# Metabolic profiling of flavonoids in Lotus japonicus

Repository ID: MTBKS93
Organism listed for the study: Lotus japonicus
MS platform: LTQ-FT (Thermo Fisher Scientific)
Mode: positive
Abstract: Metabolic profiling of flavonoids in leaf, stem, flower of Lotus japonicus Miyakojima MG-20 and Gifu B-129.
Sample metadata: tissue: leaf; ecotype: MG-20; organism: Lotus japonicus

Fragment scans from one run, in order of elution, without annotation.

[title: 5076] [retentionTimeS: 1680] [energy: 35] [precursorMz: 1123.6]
Product m/z | relative abundance
----- | -----
1107.7 | 5.1
1106.6 | 13.1
1105.6 | 22.2
1096.5 | 2.1
1095.6 | 3.9
1067.6 | 17.6
1066.7 | 61.0
1065.6 | 100.0
1061.8 | 1.7
1038.6 | 2.9
1037.6 | 3.4
995.6 | 4.0
994.5 | 7.9
863.5 | 2.9
$$$$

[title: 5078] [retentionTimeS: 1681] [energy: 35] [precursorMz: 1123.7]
Product m/z | relative abundance
----- | -----
1107.8 | 6.0
1106.7 | 16.8
1105.7 | 25.7
1096.7 | 2.3
1095.6 | 2.2
1067.6 | 18.7
1066.6 | 61.1
1065.6 | 100.0
1038.6 | 2.4
1037.6 | 3.7
996.7 | 2.1
995.7 | 4.8
994.6 | 6.6
898.7 | 2.2
$$$$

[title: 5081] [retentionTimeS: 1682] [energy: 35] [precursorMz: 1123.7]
Product m/z | relative abundance
----- | -----
1107.8 | 4.6
1106.7 | 14.6
1105.6 | 24.8
1096.8 | 2.7
1095.7 | 3.3
1067.8 | 20.6
1066.6 | 57.5
1065.6 | 100.0
1038.6 | 4.0
1037.6 | 3.0
995.6 | 2.6
994.5 | 8.0
948.7 | 1.8
898.6 | 2.1
$$$$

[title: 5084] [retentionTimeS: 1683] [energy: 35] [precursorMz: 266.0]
Product m/z | relative abundance
----- | -----
249.1 | 100.0
103.1 | 1.9
102.0 | 3.1
$$$$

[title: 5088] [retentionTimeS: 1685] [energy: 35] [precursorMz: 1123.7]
Product m/z | relative abundance
----- | -----
1107.7 | 5.4
1106.7 | 14.8
1105.6 | 23.2
1096.6 | 1.8
1095.6 | 4.9
1067.6 | 20.7
1066.7 | 65.0
1065.7 | 100.0
1038.6 | 2.5
1037.7 | 4.0
995.6 | 4.1
994.5 | 8.1
898.5 | 2.3
863.5 | 2.6
$$$$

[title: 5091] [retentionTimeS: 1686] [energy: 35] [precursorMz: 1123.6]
Product m/z | relative abundance
----- | -----
1107.8 | 6.2
1106.7 | 13.2
1105.6 | 20.2
1096.7 | 2.5
1095.5 | 3.4
1067.6 | 17.5
1066.6 | 58.8
1065.6 | 100.0
1038.7 | 2.6
1037.6 | 3.5
995.6 | 5.4
994.5 | 8.5
898.4 | 2.4
863.5 | 2.6
$$$$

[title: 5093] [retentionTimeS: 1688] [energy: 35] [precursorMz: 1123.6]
Product m/z | relative abundance
----- | -----
1107.7 | 5.2
1106.6 | 15.1
1105.6 | 24.0
1096.7 | 2.5
1095.5 | 3.4
1067.7 | 16.4
1066.6 | 59.1
1065.6 | 100.0
1038.6 | 2.3
1037.6 | 3.7
995.6 | 5.3
994.6 | 7.2
864.6 | 2.1
863.4 | 2.6
$$$$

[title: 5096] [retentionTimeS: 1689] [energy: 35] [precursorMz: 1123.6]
Product m/z | relative abundance
----- | -----
1107.8 | 6.3
1106.7 | 13.1
1105.7 | 24.6
1095.6 | 3.9
1067.7 | 19.0
1066.6 | 65.0
1065.6 | 100.0
1038.6 | 1.7
1037.6 | 3.8
995.7 | 5.5
994.7 | 6.3
898.5 | 1.6
864.5 | 1.8
863.5 | 2.4
$$$$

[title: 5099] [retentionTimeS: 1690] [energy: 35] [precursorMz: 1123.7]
Product m/z | relative abundance
----- | -----
1107.7 | 5.6
1106.7 | 13.8
1105.6 | 25.3
1096.6 | 2.6
1095.6 | 4.5
1067.6 | 20.0
1066.6 | 64.6
1065.6 | 100.0
1061.7 | 2.0
1038.6 | 3.2
1037.6 | 3.3
995.6 | 4.4
994.6 | 8.0
898.6 | 1.7
$$$$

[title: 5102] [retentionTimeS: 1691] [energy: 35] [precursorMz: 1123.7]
Product m/z | relative abundance
----- | -----
1107.7 | 5.3
1106.7 | 14.8
1105.6 | 24.3
1096.7 | 2.7
1095.7 | 3.0
1067.7 | 20.3
1066.6 | 58.3
1065.6 | 100.0
1061.7 | 2.3
1038.7 | 2.5
1037.7 | 3.3
995.5 | 5.5
994.6 | 7.5
863.4 | 2.1
$$$$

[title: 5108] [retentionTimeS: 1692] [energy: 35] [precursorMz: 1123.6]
Product m/z | relative abundance
----- | -----
1107.7 | 7.0
1106.6 | 17.3
1105.7 | 25.1
1096.7 | 2.3
1095.7 | 3.2
1067.6 | 20.8
1066.6 | 57.7
1065.6 | 100.0
1061.7 | 1.7
1038.7 | 1.9
1037.6 | 3.8
995.7 | 3.8
994.7 | 7.8
863.5 | 2.4
$$$$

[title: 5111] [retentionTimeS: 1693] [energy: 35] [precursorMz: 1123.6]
Product m/z | relative abundance
----- | -----
1107.8 | 5.3
1106.6 | 16.6
1105.6 | 22.2
1096.7 | 2.1
1095.7 | 5.0
1067.6 | 18.7
1066.7 | 58.9
1065.6 | 100.0
1038.6 | 2.5
1037.7 | 4.1
995.6 | 3.5
994.7 | 7.9
898.7 | 2.0
863.5 | 2.8
$$$$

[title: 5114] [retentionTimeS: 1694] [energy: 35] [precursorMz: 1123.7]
Product m/z | relative abundance
----- | -----
1107.7 | 4.7
1106.7 | 13.8
1105.6 | 22.8
1096.7 | 2.4
1095.6 | 3.4
1067.7 | 19.3
1066.6 | 58.5
1065.6 | 100.0
1038.7 | 2.5
1037.7 | 3.1
995.7 | 4.4
994.6 | 7.3
898.5 | 1.8
863.5 | 2.4
$$$$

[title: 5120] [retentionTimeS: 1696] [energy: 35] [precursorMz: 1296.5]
Product m/z | relative abundance
----- | -----
1282.2 | 23.4
1281.2 | 20.2
1280.0 | 20.2
1278.9 | 43.3
1278.0 | 100.0
1275.6 | 40.4
1274.4 | 28.4
1273.8 | 27.0
1272.3 | 17.2
1271.4 | 30.4
1270.2 | 31.9
1265.3 | 18.7
1264.6 | 23.4
1263.6 | 27.8
$$$$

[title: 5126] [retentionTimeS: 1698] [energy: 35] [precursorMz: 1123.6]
Product m/z | relative abundance
----- | -----
1107.7 | 5.3
1106.7 | 15.8
1105.7 | 24.5
1096.8 | 2.1
1095.5 | 4.2
1067.6 | 19.4
1066.6 | 69.4
1065.6 | 100.0
1038.7 | 2.4
1037.7 | 3.8
995.6 | 4.5
994.6 | 8.4
864.6 | 1.9
863.5 | 2.4
$$$$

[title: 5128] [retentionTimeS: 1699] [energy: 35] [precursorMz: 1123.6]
Product m/z | relative abundance
----- | -----
1107.9 | 3.2
1106.7 | 16.6
1105.6 | 24.1
1096.7 | 2.0
1095.7 | 3.0
1067.7 | 19.5
1066.6 | 58.3
1065.6 | 100.0
1061.6 | 2.4
1038.7 | 3.3
1037.6 | 2.4
995.6 | 4.8
994.6 | 7.2
898.4 | 2.3
$$$$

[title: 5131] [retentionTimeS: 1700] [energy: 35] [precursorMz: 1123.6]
Product m/z | relative abundance
----- | -----
1107.8 | 4.0
1106.7 | 15.9
1105.6 | 23.5
1096.7 | 2.3
1095.7 | 2.8
1067.6 | 19.4
1066.7 | 60.7
1065.6 | 100.0
1037.7 | 3.5
995.6 | 4.5
994.6 | 6.4
948.8 | 2.0
898.4 | 1.8
863.5 | 2.5
$$$$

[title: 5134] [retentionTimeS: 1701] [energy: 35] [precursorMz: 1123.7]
Product m/z | relative abundance
----- | -----
1107.7 | 5.5
1106.7 | 15.1
1105.6 | 23.7
1096.7 | 1.8
1095.6 | 4.3
1067.6 | 17.3
1066.6 | 63.9
1065.7 | 100.0
1038.6 | 1.7
1037.6 | 2.5
995.6 | 4.5
994.5 | 7.7
899.8 | 1.6
863.5 | 2.1
$$$$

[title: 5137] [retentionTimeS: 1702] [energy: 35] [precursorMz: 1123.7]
Product m/z | relative abundance
----- | -----
1107.7 | 6.2
1106.7 | 14.5
1105.6 | 25.3
1096.7 | 2.6
1095.6 | 3.7
1067.7 | 21.0
1066.6 | 57.1
1065.6 | 100.0
1038.6 | 2.3
1037.6 | 3.9
995.6 | 3.5
994.6 | 7.3
898.5 | 2.3
864.5 | 2.1
$$$$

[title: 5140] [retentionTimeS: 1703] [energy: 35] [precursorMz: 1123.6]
Product m/z | relative abundance
----- | -----
1107.7 | 3.9
1106.7 | 14.9
1105.6 | 23.5
1096.5 | 1.9
1095.5 | 3.6
1067.7 | 19.8
1066.6 | 57.4
1065.6 | 100.0
1062.7 | 2.1
1038.6 | 2.5
1037.7 | 2.8
995.5 | 5.9
994.6 | 6.0
863.6 | 2.5
$$$$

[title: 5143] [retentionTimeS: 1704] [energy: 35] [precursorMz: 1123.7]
Product m/z | relative abundance
----- | -----
1107.7 | 5.3
1106.7 | 15.7
1105.7 | 25.0
1096.7 | 2.5
1095.6 | 3.2
1067.7 | 20.0
1066.7 | 63.3
1065.6 | 100.0
1061.6 | 2.2
1038.7 | 2.7
1037.7 | 3.8
995.6 | 4.2
994.6 | 8.1
863.4 | 3.6
$$$$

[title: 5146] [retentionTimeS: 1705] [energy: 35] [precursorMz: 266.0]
Product m/z | relative abundance
----- | -----
249.1 | 100.0
103.0 | 1.6
102.1 | 1.6
$$$$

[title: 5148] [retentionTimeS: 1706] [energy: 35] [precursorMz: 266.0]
Product m/z | relative abundance
----- | -----
249.1 | 100.0
103.1 | 1.3
102.0 | 2.3
$$$$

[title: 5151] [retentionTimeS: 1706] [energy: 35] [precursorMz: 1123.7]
Product m/z | relative abundance
----- | -----
1107.7 | 4.9
1106.7 | 15.5
1105.7 | 23.5
1096.7 | 1.9
1095.6 | 3.0
1067.6 | 20.0
1066.6 | 57.5
1065.7 | 100.0
1038.6 | 2.9
1037.7 | 3.8
995.7 | 4.2
994.6 | 6.9
898.6 | 2.1
863.4 | 1.8
$$$$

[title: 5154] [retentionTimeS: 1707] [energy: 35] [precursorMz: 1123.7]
Product m/z | relative abundance
----- | -----
1107.7 | 5.3
1106.6 | 15.8
1105.6 | 22.5
1096.6 | 2.4
1095.7 | 3.2
1067.7 | 20.5
1066.6 | 64.0
1065.6 | 100.0
1038.6 | 2.5
1037.6 | 2.7
995.6 | 4.7
994.6 | 8.5
864.5 | 1.6
863.4 | 2.3
$$$$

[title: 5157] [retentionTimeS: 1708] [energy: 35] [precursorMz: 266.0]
Product m/z | relative abundance
----- | -----
249.0 | 100.0
166.1 | 1.1
$$$$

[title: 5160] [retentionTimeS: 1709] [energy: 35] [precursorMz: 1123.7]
Product m/z | relative abundance
----- | -----
1107.8 | 4.9
1106.6 | 18.0
1105.6 | 24.1
1096.6 | 2.1
1095.7 | 4.4
1067.7 | 19.1
1066.6 | 65.0
1065.6 | 100.0
1061.7 | 1.7
1038.7 | 3.0
1037.5 | 3.5
995.6 | 4.6
994.6 | 6.3
863.5 | 3.3
$$$$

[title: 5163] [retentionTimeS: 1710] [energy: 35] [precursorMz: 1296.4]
Product m/z | relative abundance
----- | -----
1281.9 | 12.3
1279.8 | 13.7
1278.9 | 19.0
1277.9 | 100.0
1276.3 | 16.9
1275.4 | 52.3
1272.9 | 23.5
1271.5 | 25.3
1270.0 | 51.5
1267.0 | 15.9
1265.1 | 22.7
1262.0 | 27.3
1259.3 | 12.9
1233.1 | 11.5
$$$$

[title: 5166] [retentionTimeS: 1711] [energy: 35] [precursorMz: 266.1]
Product m/z | relative abundance
----- | -----
249.0 | 100.0
166.1 | 1.1
$$$$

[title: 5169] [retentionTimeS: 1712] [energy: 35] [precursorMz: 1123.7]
Product m/z | relative abundance
----- | -----
1107.7 | 4.5
1106.6 | 14.5
1105.7 | 20.8
1096.6 | 1.8
1095.6 | 3.4
1067.6 | 18.0
1066.7 | 56.6
1065.6 | 100.0
1038.6 | 2.1
1037.6 | 3.4
995.6 | 4.9
994.7 | 7.5
898.5 | 1.8
863.6 | 2.3
$$$$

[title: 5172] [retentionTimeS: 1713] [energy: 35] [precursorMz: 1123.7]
Product m/z | relative abundance
----- | -----
1107.7 | 6.3
1106.7 | 15.4
1105.7 | 21.9
1095.7 | 3.0
1067.6 | 22.4
1066.6 | 62.5
1065.7 | 100.0
1038.6 | 2.5
1037.6 | 3.3
996.7 | 1.4
995.6 | 4.4
994.6 | 6.8
898.6 | 1.8
863.5 | 3.4
$$$$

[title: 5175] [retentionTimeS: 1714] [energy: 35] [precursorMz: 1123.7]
Product m/z | relative abundance
----- | -----
1107.8 | 4.8
1106.7 | 14.0
1105.7 | 23.7
1096.8 | 2.0
1095.7 | 2.9
1067.6 | 16.7
1066.7 | 56.7
1065.7 | 100.0
1038.7 | 2.6
1037.7 | 2.6
995.6 | 3.3
994.6 | 6.4
864.5 | 2.1
863.5 | 1.9
$$$$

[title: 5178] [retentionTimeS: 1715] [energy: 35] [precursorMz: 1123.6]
Product m/z | relative abundance
----- | -----
1107.7 | 4.8
1106.6 | 16.0
1105.7 | 26.9
1096.8 | 2.8
1095.6 | 3.6
1067.6 | 20.4
1066.7 | 64.2
1065.7 | 100.0
1062.8 | 1.9
1038.6 | 2.1
1037.7 | 4.0
995.7 | 5.5
994.6 | 7.8
863.4 | 3.1
$$$$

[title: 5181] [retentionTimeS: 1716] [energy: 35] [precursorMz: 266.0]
Product m/z | relative abundance
----- | -----
249.1 | 100.0
$$$$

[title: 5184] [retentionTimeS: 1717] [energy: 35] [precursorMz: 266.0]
Product m/z | relative abundance
----- | -----
249.0 | 100.0
$$$$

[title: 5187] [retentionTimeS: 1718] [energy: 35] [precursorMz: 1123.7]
Product m/z | relative abundance
----- | -----
1107.8 | 4.5
1106.6 | 14.3
1105.6 | 27.0
1096.6 | 2.8
1095.6 | 4.3
1067.6 | 21.5
1066.6 | 65.5
1065.6 | 100.0
1038.7 | 2.1
1037.6 | 3.7
995.6 | 4.6
994.6 | 7.3
864.6 | 1.7
863.6 | 2.3
$$$$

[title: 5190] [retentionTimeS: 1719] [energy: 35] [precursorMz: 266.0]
Product m/z | relative abundance
----- | -----
249.1 | 100.0
$$$$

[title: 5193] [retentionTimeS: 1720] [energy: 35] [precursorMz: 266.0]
Product m/z | relative abundance
----- | -----
249.0 | 100.0
247.2 | 1.0
238.0 | 1.2
$$$$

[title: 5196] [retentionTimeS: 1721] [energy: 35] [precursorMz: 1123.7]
Product m/z | relative abundance
----- | -----
1107.7 | 5.4
1106.6 | 17.4
1105.6 | 28.1
1096.6 | 3.0
1095.6 | 3.3
1067.7 | 17.9
1066.6 | 61.1
1065.6 | 100.0
1038.7 | 2.1
1037.7 | 4.6
995.5 | 5.2
994.6 | 7.2
864.5 | 2.0
863.5 | 2.3
$$$$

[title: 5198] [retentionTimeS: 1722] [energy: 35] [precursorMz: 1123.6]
Product m/z | relative abundance
----- | -----
1107.7 | 3.4
1106.6 | 16.1
1105.7 | 23.4
1096.8 | 1.5
1095.7 | 3.9
1067.6 | 17.5
1066.6 | 62.9
1065.6 | 100.0
1038.6 | 2.8
1037.7 | 4.9
995.6 | 3.3
994.7 | 6.5
898.5 | 2.0
863.5 | 2.7
$$$$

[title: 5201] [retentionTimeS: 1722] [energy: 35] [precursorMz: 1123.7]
Product m/z | relative abundance
----- | -----
1107.7 | 5.1
1106.6 | 16.4
1105.6 | 19.6
1096.7 | 2.7
1095.6 | 3.8
1067.6 | 17.4
1066.6 | 63.3
1065.6 | 100.0
1038.7 | 3.9
1037.6 | 3.4
996.8 | 1.3
995.7 | 4.6
994.6 | 6.6
863.5 | 2.1
$$$$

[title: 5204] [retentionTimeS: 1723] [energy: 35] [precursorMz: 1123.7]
Product m/z | relative abundance
----- | -----
1107.7 | 4.7
1106.7 | 15.1
1105.6 | 22.7
1096.6 | 2.5
1095.6 | 4.1
1067.6 | 20.8
1066.6 | 64.3
1065.6 | 100.0
1061.7 | 2.0
1038.6 | 2.6
1037.6 | 3.7
995.6 | 4.5
994.6 | 7.2
863.4 | 2.1
$$$$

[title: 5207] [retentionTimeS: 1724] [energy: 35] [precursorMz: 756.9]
Product m/z | relative abundance
----- | -----
611.0 | 4.0
595.0 | 20.4
577.1 | 2.0
559.1 | 1.1
449.1 | 5.3
433.0 | 100.0
287.1 | 77.5
$$$$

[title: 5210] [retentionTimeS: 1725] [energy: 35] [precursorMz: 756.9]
Product m/z | relative abundance
----- | -----
611.1 | 2.8
595.0 | 23.0
559.1 | 1.2
449.1 | 6.3
433.0 | 100.0
287.1 | 80.2
$$$$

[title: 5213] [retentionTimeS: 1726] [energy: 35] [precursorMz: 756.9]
Product m/z | relative abundance
----- | -----
611.1 | 4.0
594.9 | 22.0
577.1 | 1.7
449.1 | 4.4
433.0 | 100.0
287.2 | 83.3
$$$$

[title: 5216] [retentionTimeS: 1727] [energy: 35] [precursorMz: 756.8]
Product m/z | relative abundance
----- | -----
611.0 | 3.1
595.0 | 22.2
577.0 | 2.7
559.1 | 1.8
491.1 | 1.2
449.2 | 7.0
433.0 | 100.0
287.1 | 89.2
$$$$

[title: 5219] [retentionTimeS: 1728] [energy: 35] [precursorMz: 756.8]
Product m/z | relative abundance
----- | -----
611.1 | 4.1
594.9 | 21.5
577.1 | 1.3
559.2 | 1.3
449.1 | 6.8
433.1 | 100.0
287.2 | 83.5
$$$$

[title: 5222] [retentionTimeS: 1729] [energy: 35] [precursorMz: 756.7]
Product m/z | relative abundance
----- | -----
611.0 | 3.9
595.0 | 17.2
577.2 | 1.5
559.2 | 1.4
491.1 | 1.1
449.2 | 7.3
433.1 | 100.0
287.1 | 84.7
$$$$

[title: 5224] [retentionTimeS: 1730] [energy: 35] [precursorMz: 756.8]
Product m/z | relative abundance
----- | -----
611.0 | 3.7
595.0 | 21.2
577.2 | 1.5
559.1 | 1.1
449.0 | 7.7
433.0 | 100.0
287.1 | 86.7
$$$$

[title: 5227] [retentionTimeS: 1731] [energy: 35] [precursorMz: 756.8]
Product m/z | relative abundance
----- | -----
610.9 | 4.0
594.9 | 24.3
577.1 | 2.2
449.1 | 6.3
433.0 | 100.0
431.3 | 1.2
287.2 | 84.8
$$$$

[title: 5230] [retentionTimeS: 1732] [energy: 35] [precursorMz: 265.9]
Product m/z | relative abundance
----- | -----
249.0 | 100.0
238.1 | 1.1
$$$$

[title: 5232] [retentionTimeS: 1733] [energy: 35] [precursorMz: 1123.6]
Product m/z | relative abundance
----- | -----
1107.7 | 4.7
1106.6 | 14.1
1105.7 | 19.7
1096.7 | 1.8
1095.7 | 2.8
1067.7 | 18.4
1066.7 | 60.5
1065.6 | 100.0
1038.7 | 2.2
1037.7 | 3.3
995.6 | 3.7
994.6 | 7.4
898.6 | 2.0
863.7 | 1.9
$$$$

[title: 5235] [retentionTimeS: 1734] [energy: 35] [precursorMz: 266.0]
Product m/z | relative abundance
----- | -----
249.2 | 100.0
248.5 | 7.1
$$$$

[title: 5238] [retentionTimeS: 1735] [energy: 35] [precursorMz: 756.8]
Product m/z | relative abundance
----- | -----
611.0 | 1.8
594.9 | 28.3
449.1 | 3.0
433.0 | 100.0
287.1 | 75.0
$$$$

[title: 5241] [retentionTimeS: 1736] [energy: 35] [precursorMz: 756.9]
Product m/z | relative abundance
----- | -----
611.1 | 1.1
594.9 | 30.4
449.2 | 1.9
433.0 | 100.0
287.1 | 79.9
$$$$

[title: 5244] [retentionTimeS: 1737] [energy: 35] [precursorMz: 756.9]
Product m/z | relative abundance
----- | -----
594.9 | 33.6
449.1 | 1.3
433.0 | 100.0
287.1 | 81.5
$$$$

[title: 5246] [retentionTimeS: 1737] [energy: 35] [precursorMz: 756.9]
Product m/z | relative abundance
----- | -----
610.9 | 1.1
594.9 | 30.8
449.1 | 2.1
433.0 | 100.0
287.2 | 76.1
$$$$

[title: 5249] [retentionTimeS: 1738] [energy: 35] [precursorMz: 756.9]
Product m/z | relative abundance
----- | -----
595.0 | 31.5
449.1 | 2.1
433.0 | 100.0
287.1 | 81.3
$$$$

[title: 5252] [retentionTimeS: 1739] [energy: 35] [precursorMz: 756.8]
Product m/z | relative abundance
----- | -----
611.1 | 2.0
594.9 | 31.4
449.2 | 2.1
433.0 | 100.0
287.1 | 81.9
$$$$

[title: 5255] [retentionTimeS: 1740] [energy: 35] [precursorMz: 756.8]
Product m/z | relative abundance
----- | -----
611.2 | 1.4
595.0 | 30.4
449.2 | 2.0
433.0 | 100.0
287.1 | 83.5
$$$$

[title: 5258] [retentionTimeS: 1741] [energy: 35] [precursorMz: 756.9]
Product m/z | relative abundance
----- | -----
611.2 | 1.2
594.9 | 31.8
449.2 | 1.5
433.0 | 100.0
287.1 | 80.3
$$$$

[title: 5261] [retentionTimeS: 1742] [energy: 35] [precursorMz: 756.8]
Product m/z | relative abundance
----- | -----
611.1 | 1.3
595.0 | 30.6
594.4 | 2.3
449.1 | 1.8
433.1 | 100.0
287.1 | 82.9
$$$$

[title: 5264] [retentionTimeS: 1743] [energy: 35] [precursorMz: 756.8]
Product m/z | relative abundance
----- | -----
611.1 | 1.0
594.9 | 28.4
449.1 | 2.2
433.0 | 100.0
287.1 | 85.5
$$$$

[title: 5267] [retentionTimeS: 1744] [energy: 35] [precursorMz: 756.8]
Product m/z | relative abundance
----- | -----
594.9 | 33.1
449.1 | 2.1
433.0 | 100.0
287.1 | 75.9
$$$$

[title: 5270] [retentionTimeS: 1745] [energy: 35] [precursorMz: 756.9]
Product m/z | relative abundance
----- | -----
611.0 | 1.4
594.9 | 31.5
449.0 | 1.6
433.1 | 100.0
287.1 | 77.2
$$$$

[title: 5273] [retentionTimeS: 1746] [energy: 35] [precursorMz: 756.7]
Product m/z | relative abundance
----- | -----
611.0 | 1.2
594.9 | 31.2
449.2 | 2.5
433.0 | 100.0
287.1 | 86.2
$$$$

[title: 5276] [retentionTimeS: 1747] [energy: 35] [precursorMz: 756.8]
Product m/z | relative abundance
----- | -----
611.0 | 1.1
594.9 | 29.7
449.1 | 1.5
433.0 | 100.0
287.1 | 79.3
$$$$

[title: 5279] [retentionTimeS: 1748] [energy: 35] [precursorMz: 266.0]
Product m/z | relative abundance
----- | -----
249.1 | 100.0
$$$$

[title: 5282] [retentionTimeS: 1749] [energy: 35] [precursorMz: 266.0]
Product m/z | relative abundance
----- | -----
249.0 | 100.0
$$$$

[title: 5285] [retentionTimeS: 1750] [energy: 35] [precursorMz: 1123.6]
Product m/z | relative abundance
----- | -----
1107.7 | 5.0
1106.7 | 19.4
1105.6 | 24.1
1095.6 | 3.2
1067.7 | 21.0
1066.6 | 59.1
1065.6 | 100.0
1038.6 | 2.4
1037.6 | 2.0
995.6 | 4.5
994.6 | 8.8
898.6 | 2.2
864.5 | 2.1
863.6 | 2.2
$$$$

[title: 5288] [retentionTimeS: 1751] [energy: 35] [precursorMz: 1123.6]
Product m/z | relative abundance
----- | -----
1107.8 | 5.6
1106.7 | 15.9
1105.6 | 21.1
1096.7 | 2.5
1095.7 | 3.5
1067.8 | 17.1
1066.7 | 61.3
1065.6 | 100.0
1038.7 | 2.8
1037.6 | 2.8
995.6 | 4.8
994.6 | 7.6
864.6 | 2.1
863.5 | 2.4
$$$$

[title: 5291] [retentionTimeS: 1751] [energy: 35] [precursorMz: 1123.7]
Product m/z | relative abundance
----- | -----
1107.8 | 6.0
1106.7 | 14.3
1105.6 | 24.1
1096.6 | 2.9
1095.5 | 3.4
1067.7 | 17.1
1066.6 | 63.7
1065.6 | 100.0
1061.8 | 1.9
1037.7 | 4.0
995.6 | 3.7
994.6 | 8.1
898.6 | 2.3
863.4 | 2.6
$$$$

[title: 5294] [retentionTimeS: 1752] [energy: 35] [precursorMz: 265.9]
Product m/z | relative abundance
----- | -----
249.1 | 100.0
$$$$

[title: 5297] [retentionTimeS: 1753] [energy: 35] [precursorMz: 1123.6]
Product m/z | relative abundance
----- | -----
1107.7 | 4.0
1106.7 | 17.6
1105.6 | 21.5
1096.7 | 2.9
1095.6 | 3.6
1067.6 | 20.8
1066.6 | 54.7
1065.6 | 100.0
1038.7 | 1.8
1037.6 | 3.9
995.6 | 3.8
994.6 | 8.9
948.6 | 1.4
863.4 | 2.9
$$$$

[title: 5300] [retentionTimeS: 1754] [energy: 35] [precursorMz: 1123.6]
Product m/z | relative abundance
----- | -----
1107.8 | 4.1
1106.6 | 13.4
1105.7 | 21.9
1096.7 | 1.9
1095.6 | 4.1
1067.6 | 17.6
1066.6 | 57.8
1065.6 | 100.0
1038.6 | 3.2
1037.6 | 3.0
995.6 | 3.0
994.6 | 7.5
898.6 | 2.1
863.7 | 1.9
$$$$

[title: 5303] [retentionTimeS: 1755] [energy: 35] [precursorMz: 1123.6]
Product m/z | relative abundance
----- | -----
1107.7 | 6.0
1106.7 | 15.5
1105.7 | 23.2
1095.7 | 3.9
1067.6 | 17.3
1066.6 | 61.9
1065.7 | 100.0
1038.7 | 2.2
1037.7 | 3.3
995.7 | 4.1
994.5 | 6.6
898.5 | 1.7
864.6 | 1.8
863.6 | 1.8
$$$$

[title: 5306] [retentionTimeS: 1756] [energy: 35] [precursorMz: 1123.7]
Product m/z | relative abundance
----- | -----
1107.7 | 5.9
1106.7 | 15.6
1105.6 | 24.0
1096.8 | 2.3
1095.6 | 4.0
1067.6 | 18.9
1066.6 | 59.7
1065.7 | 100.0
1038.7 | 3.6
1037.6 | 2.9
995.6 | 4.7
994.6 | 7.5
864.6 | 2.1
863.5 | 2.6
$$$$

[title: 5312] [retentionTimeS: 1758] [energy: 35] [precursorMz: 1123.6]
Product m/z | relative abundance
----- | -----
1107.8 | 4.5
1106.7 | 14.1
1105.6 | 24.0
1096.6 | 2.1
1095.6 | 4.5
1067.7 | 18.2
1066.6 | 58.1
1065.6 | 100.0
1038.7 | 2.1
1037.6 | 3.3
995.6 | 3.8
994.6 | 7.6
898.5 | 1.6
863.5 | 1.9
$$$$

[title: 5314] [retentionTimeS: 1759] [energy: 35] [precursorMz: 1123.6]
Product m/z | relative abundance
----- | -----
1107.7 | 4.8
1106.7 | 15.4
1105.7 | 21.4
1095.7 | 4.4
1067.7 | 19.4
1066.7 | 61.8
1065.7 | 100.0
1038.6 | 2.0
1037.7 | 2.7
995.6 | 3.9
994.6 | 6.9
898.7 | 2.2
864.5 | 1.5
863.4 | 2.3
$$$$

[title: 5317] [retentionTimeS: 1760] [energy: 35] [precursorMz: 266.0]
Product m/z | relative abundance
----- | -----
249.1 | 100.0
$$$$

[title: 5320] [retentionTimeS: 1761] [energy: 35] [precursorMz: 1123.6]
Product m/z | relative abundance
----- | -----
1107.7 | 4.8
1106.7 | 15.2
1105.7 | 25.0
1096.6 | 2.5
1095.7 | 2.3
1067.6 | 17.5
1066.6 | 60.2
1065.6 | 100.0
1038.7 | 3.3
1037.7 | 3.4
995.6 | 5.1
994.6 | 7.9
898.6 | 1.9
863.6 | 1.9
$$$$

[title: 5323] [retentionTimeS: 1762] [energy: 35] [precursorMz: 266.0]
Product m/z | relative abundance
----- | -----
249.1 | 100.0
$$$$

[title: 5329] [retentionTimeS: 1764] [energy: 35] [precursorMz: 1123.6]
Product m/z | relative abundance
----- | -----
1107.8 | 5.0
1106.6 | 14.0
1105.6 | 24.5
1096.6 | 2.3
1095.7 | 2.3
1067.6 | 22.4
1066.6 | 65.5
1065.6 | 100.0
1038.7 | 2.0
1037.7 | 3.3
995.6 | 5.4
994.6 | 8.2
864.6 | 2.7
863.4 | 2.3
$$$$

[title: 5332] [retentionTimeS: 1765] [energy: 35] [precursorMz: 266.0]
Product m/z | relative abundance
----- | -----
249.0 | 100.0
$$$$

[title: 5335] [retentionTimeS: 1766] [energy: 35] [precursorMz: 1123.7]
Product m/z | relative abundance
----- | -----
1107.8 | 4.4
1106.7 | 12.9
1105.6 | 23.1
1096.6 | 1.7
1095.6 | 2.7
1067.8 | 17.0
1066.6 | 56.3
1065.6 | 100.0
1038.6 | 2.2
1037.6 | 3.6
995.6 | 4.0
994.6 | 5.9
898.6 | 1.5
863.4 | 2.8
$$$$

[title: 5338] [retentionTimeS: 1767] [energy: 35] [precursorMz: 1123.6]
Product m/z | relative abundance
----- | -----
1107.6 | 5.6
1106.7 | 13.7
1105.6 | 24.7
1096.7 | 2.0
1095.6 | 3.1
1067.6 | 18.3
1066.6 | 56.3
1065.6 | 100.0
1062.8 | 1.8
1038.7 | 2.6
1037.6 | 3.7
995.6 | 5.1
994.5 | 5.8
863.4 | 1.8
$$$$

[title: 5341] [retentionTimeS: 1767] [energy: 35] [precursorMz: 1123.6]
Product m/z | relative abundance
----- | -----
1107.8 | 4.9
1106.7 | 17.0
1105.7 | 23.8
1096.7 | 2.2
1095.6 | 3.2
1067.7 | 16.8
1066.7 | 56.5
1065.7 | 100.0
1038.6 | 2.0
1037.7 | 3.3
995.7 | 4.9
994.6 | 8.7
948.7 | 2.1
863.4 | 3.2
$$$$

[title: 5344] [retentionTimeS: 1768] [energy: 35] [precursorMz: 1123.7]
Product m/z | relative abundance
----- | -----
1107.8 | 6.4
1106.7 | 15.7
1105.6 | 23.7
1096.9 | 1.7
1095.5 | 2.8
1067.7 | 20.5
1066.6 | 60.2
1065.7 | 100.0
1038.6 | 2.2
1037.7 | 3.3
995.7 | 4.8
994.6 | 7.9
864.6 | 1.9
863.6 | 2.6
$$$$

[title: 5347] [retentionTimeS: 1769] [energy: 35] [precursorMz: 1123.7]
Product m/z | relative abundance
----- | -----
1107.8 | 6.9
1106.7 | 16.1
1105.7 | 25.9
1096.9 | 2.5
1095.6 | 4.6
1067.7 | 18.3
1066.7 | 63.0
1065.6 | 100.0
1038.6 | 2.9
1037.6 | 3.1
995.6 | 4.1
994.5 | 7.5
898.5 | 1.8
863.5 | 2.7
$$$$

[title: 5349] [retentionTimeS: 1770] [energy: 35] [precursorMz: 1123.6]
Product m/z | relative abundance
----- | -----
1107.8 | 5.2
1106.7 | 14.7
1105.7 | 23.6
1096.7 | 1.9
1095.7 | 3.8
1067.7 | 21.1
1066.6 | 62.6
1065.6 | 100.0
1038.7 | 2.2
1037.6 | 2.9
995.6 | 4.6
994.6 | 7.9
898.6 | 2.4
863.4 | 2.5
$$$$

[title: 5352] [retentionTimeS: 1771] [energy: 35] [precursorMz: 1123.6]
Product m/z | relative abundance
----- | -----
1107.6 | 5.3
1106.7 | 16.1
1105.7 | 23.1
1096.6 | 2.3
1095.7 | 3.3
1067.6 | 16.8
1066.6 | 57.5
1065.6 | 100.0
1061.8 | 1.6
1038.6 | 2.3
1037.6 | 3.5
995.6 | 5.0
994.5 | 7.0
863.4 | 2.0
$$$$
